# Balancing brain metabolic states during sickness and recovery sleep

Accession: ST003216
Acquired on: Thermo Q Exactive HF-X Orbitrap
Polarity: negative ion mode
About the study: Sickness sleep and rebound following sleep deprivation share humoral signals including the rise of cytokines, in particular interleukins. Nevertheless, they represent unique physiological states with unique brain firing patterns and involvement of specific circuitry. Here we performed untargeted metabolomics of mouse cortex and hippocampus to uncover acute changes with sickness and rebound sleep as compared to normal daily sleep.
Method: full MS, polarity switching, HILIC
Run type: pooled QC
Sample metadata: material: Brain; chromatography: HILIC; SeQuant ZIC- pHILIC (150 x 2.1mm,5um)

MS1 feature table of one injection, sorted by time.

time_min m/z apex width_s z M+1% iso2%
12.69 302.0516 4.0e5 9 - - -
12.69 902.7584 3.7e5 84 - - -
12.69 92.0216 3.6e5 138 - - -
12.71 143.1076 3.7e6 12 - - -
12.72 101.0607 4.3e6 10 - - -
12.76 73.0294 2.5e6 20 - - -
12.78 112.0515 2.8e6 11 - - -
12.78 214.9366 2.0e6 4 - - -
12.78 171.1390 1.7e6 268 - - -
12.80 96.9695 2.9e6 12 - - -
12.80 93.0012 9.4e5 112 - - -
12.82 121.0294 4.4e6 6 - - -
12.82 237.9076 7.5e5 10 - - -
12.82 174.9389 7.1e5 18 - - -
12.85 84.0090 1.8e6 8 - - -
12.85 218.8984 3.4e5 17 - - -
12.87 166.9936 1.3e6 6 1 4 -
12.87 89.0244 1.2e6 8 - - -
12.89 214.9366 1.9e6 29 - - -
12.89 156.9619 5.0e5 9 - - -
12.91 121.0294 4.4e6 17 - - -
12.91 219.1753 4.2e6 27 - - -
12.91 87.0451 3.5e6 28 - - -
12.93 176.9606 2.8e6 25 - - -
12.93 112.0515 2.5e6 7 - - -
12.93 174.9610 1.7e6 117 - - -
12.93 156.9498 5.0e5 47 - - -
12.97 89.0243 1.3e6 6 - - -
12.99 138.0195 3.6e6 4 - - -
12.99 112.9372 9.1e5 12 - - -
13.00 166.9936 1.3e6 17 - - -
13.00 358.9064 7.8e5 131 - - -
13.02 121.0294 4.4e6 7 - - -
13.02 143.1076 3.6e6 9 - - -
13.02 96.9695 2.8e6 24 - - -
13.02 174.9382 1.6e6 12 - - -
13.04 134.0471 1.6e6 53 - - -
13.04 89.0243 1.2e6 4 - - -
13.04 101.0243 7.1e5 195 - - -
13.06 73.0294 2.6e6 21 - - -
13.06 724.8331 3.3e5 8 - - -
13.06 350.8675 3.1e5 25 - - -
13.08 101.0607 4.0e6 12 - - -
13.08 112.0515 2.7e6 18 - - -
13.08 317.8738 1.3e6 9 - - -
13.10 158.4332 3.2e5 9 - - -
13.12 121.0294 4.2e6 6 - - -
13.12 890.7870 3.0e5 28 - - -
13.14 93.0345 4.6e6 16 - - -
13.14 138.0195 3.9e6 11 - - -
13.14 171.1390 1.9e6 82 - - -
13.14 157.9493 6.7e5 180 - - -
13.15 89.0243 1.4e6 11 - - -
13.15 550.8305 7.7e5 119 - - -
13.17 115.0763 5.0e6 12 - - -
13.17 121.0294 4.4e6 10 - - -
13.17 87.0450 3.4e6 6 - - -
13.19 174.9741 1.2e6 12 - - -
13.19 174.9638 4.9e5 16 - - -
13.21 174.9524 1.7e6 11 - - -
13.21 889.8037 3.4e5 36 - - -
13.25 112.0516 2.3e6 6 - - -
13.25 156.9618 4.8e5 15 - - -
13.27 94.9806 5.0e6 9 - - -
13.29 138.0195 3.8e6 7 - - -
13.29 94.9903 3.8e6 6 - - -
13.29 176.9607 2.5e6 15 - - -
13.30 174.9751 1.4e6 12 - - -
13.30 89.0243 1.2e6 6 - - -
13.34 115.0763 4.9e6 7 - - -
13.34 174.9529 1.4e6 20 - - -
13.34 166.9936 1.2e6 8 - - -
13.34 156.9429 4.0e5 13 - - -
13.36 165.0192 3.4e5 20 - - -
13.38 143.1076 3.4e6 4 - - -
13.38 174.9383 1.2e6 4 - - -
13.40 157.1232 4.5e6 17 - - -
13.42 174.9377 1.5e6 7 - - -
13.42 89.0244 1.2e6 7 - - -
13.42 350.8676 3.1e5 15 - - -
13.43 87.0451 3.5e6 8 - - -
13.43 174.9521 1.7e6 36 - - -
13.43 216.9252 4.8e5 228 - - -
13.43 350.9092 4.8e5 46 - - -
13.43 156.9422 4.7e5 12 - - -
13.47 219.1753 3.9e6 24 - - -
13.47 129.0920 2.7e6 10 - - -
13.49 121.0294 4.5e6 12 - - -
13.49 174.9379 1.1e6 7 - - -
13.51 115.0763 5.0e6 9 - - -
13.51 176.9607 2.3e6 15 - - -
13.51 174.9751 1.3e6 15 - - -
13.51 145.0982 6.4e5 11 - - -
13.51 156.9617 3.8e5 9 - - -
13.53 93.0345 4.9e6 17 - - -
13.53 87.0451 3.5e6 12 - - -
13.53 84.0090 1.9e6 20 - - -
13.53 350.9102 3.8e5 18 - - -
13.55 138.0196 3.7e6 17 - - -
13.57 143.1076 3.7e6 12 - - -
13.57 96.9695 2.8e6 6 - - -
13.57 166.9936 1.5e6 15 - - -
13.57 174.9761 1.2e6 7 - - -
13.57 151.0400 1.0e6 170 - - -
13.57 102.0560 8.6e5 103 - - -
13.57 174.9467 3.6e5 6 - - -
13.58 101.0607 4.4e6 24 - - -
13.58 118.9421 7.0e5 6 - - -
13.58 174.9624 6.9e5 24 - - -
13.62 174.9374 1.4e6 13 - - -
13.62 174.9529 1.2e6 11 - - -
13.62 135.0451 3.7e5 192 - - -
13.62 156.9426 3.7e5 8 - - -
13.62 238.8829 3.2e5 16 - - -
13.64 101.0607 4.1e6 8 - - -
13.64 138.0196 3.7e6 11 - - -
13.66 112.0516 2.7e6 20 - - -
13.66 166.9936 1.4e6 19 - - -
13.66 238.8844 6.8e5 13 - - -
13.68 96.9695 2.5e6 8 - - -
13.68 512.8325 5.6e5 15 - - -
13.70 414.8556 1.2e6 11 - - -
13.70 126.0308 3.3e5 115 - - -
13.72 84.0090 2.0e6 21 1 4 -
13.72 89.0244 1.7e6 26 - - -
13.72 478.7907 6.3e5 8 - - -
13.73 78.9590 5.0e6 20 - - -
13.73 121.0294 4.6e6 61 - - -
13.73 143.1077 3.8e6 13 - - -
13.73 94.9903 3.6e6 8 - - -
13.73 87.0451 3.4e6 25 - - -
13.73 73.0294 2.8e6 36 - - -
13.75 238.9208 4.9e5 12 - - -
13.75 75.0451 3.3e5 213 - - -
13.77 174.9747 1.2e6 13 - - -
13.77 156.9421 3.2e5 7 - - -
13.79 398.8243 3.4e6 10 - - -
13.79 198.9086 7.8e5 9 - - -
13.81 93.0345 4.9e6 34 - - -
13.81 219.1753 4.2e6 35 - - -
13.81 129.0920 2.9e6 22 - - -
13.81 96.9696 2.8e6 8 - - -
13.81 174.9519 1.3e6 8 - - -
13.81 209.8932 3.4e5 11 - - -
13.83 101.0607 4.3e6 26 - - -
13.83 494.8221 1.9e6 9 - - -
13.83 670.7869 1.2e6 9 - - -
13.83 156.9422 3.6e5 22 - - -
13.83 516.8038 3.3e5 12 - - -
13.87 96.9695 2.7e6 4 - - -
13.87 174.9754 1.2e6 11 - - -
13.88 173.1044 1.8e6 6 1 8 -
13.88 93.0012 9.8e5 62 - - -
13.90 98.0247 3.4e5 104 - - -
13.92 174.9522 1.2e6 15 - - -
13.92 174.9383 1.2e6 8 - - -
13.92 156.9299 3.4e5 12 - - -
13.94 173.1043 2.5e6 3 1 6 -
13.94 183.1125 1.9e6 12 - - -
13.94 131.0824 4.8e5 11 - - -
13.94 138.0933 3.2e5 11 - - -
13.96 94.9903 3.3e6 15 - - -
13.96 73.0294 2.6e6 4 - - -
13.96 129.0920 2.5e6 18 - - -
13.96 174.9377 1.2e6 13 - - -
13.96 112.9855 6.6e5 385 - - -
13.98 174.9636 4.0e5 29 - - -
14.00 173.1044 2.2e6 8 - - -
14.02 134.0471 1.5e6 18 - - -
14.02 350.9080 3.5e5 27 - - -
14.03 78.9590 4.4e6 7 - - -
14.05 176.9607 2.1e6 12 - - -
14.05 174.9752 1.2e6 12 - - -
14.09 73.0294 2.4e6 13 - - -
14.09 156.9498 3.9e5 56 - - -
14.11 143.1076 3.7e6 6 - - -
14.11 138.0196 3.7e6 15 - - -
14.11 166.9936 1.3e6 18 - - -
14.13 134.0472 1.4e6 6 - - -
14.15 115.0764 4.9e6 4 - - -
14.15 78.9590 4.8e6 6 - - -
14.15 96.9695 2.7e6 11 - - -
14.15 176.9607 2.2e6 11 - - -
14.15 84.0090 2.0e6 17 - - -
14.15 713.8401 3.1e5 36 - - -
14.18 87.0451 3.5e6 13 - - -
14.18 138.0195 3.5e6 3 - - -
14.18 112.0516 2.6e6 28 - - -
14.18 73.0294 2.6e6 15 - - -
14.18 134.0471 1.6e6 13 - - -
14.20 84.0090 1.7e6 12 - - -
14.24 392.8768 1.5e6 225 - - -
14.24 93.0013 1.0e6 34 - - -
14.24 156.9614 3.6e5 8 - - -
14.26 129.0920 2.7e6 12 - - -
14.26 174.9757 1.2e6 7 - - -
14.26 158.9252 6.6e5 48 - - -
14.28 115.0764 5.0e6 11 - - -
14.28 219.1754 4.0e6 11 - - -
14.28 138.0196 3.8e6 10 - - -
